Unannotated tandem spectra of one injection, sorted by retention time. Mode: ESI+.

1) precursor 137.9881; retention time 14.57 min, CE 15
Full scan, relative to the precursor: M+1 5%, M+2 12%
Product m/z|RA
111.6261|100

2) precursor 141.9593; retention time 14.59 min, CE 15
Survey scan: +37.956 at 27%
Product m/z|RA
109.4273|100

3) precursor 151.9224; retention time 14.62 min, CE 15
Product m/z|RA
110.0594|100

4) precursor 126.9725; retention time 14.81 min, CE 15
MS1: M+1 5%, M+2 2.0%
Product m/z|RA
100.7014|100

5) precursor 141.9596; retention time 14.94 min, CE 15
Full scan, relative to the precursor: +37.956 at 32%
Product m/z|RA
142.1862|100

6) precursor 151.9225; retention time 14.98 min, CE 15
Product m/z|RA
151.0499|100

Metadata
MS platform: Waters SYNAPT G2-S
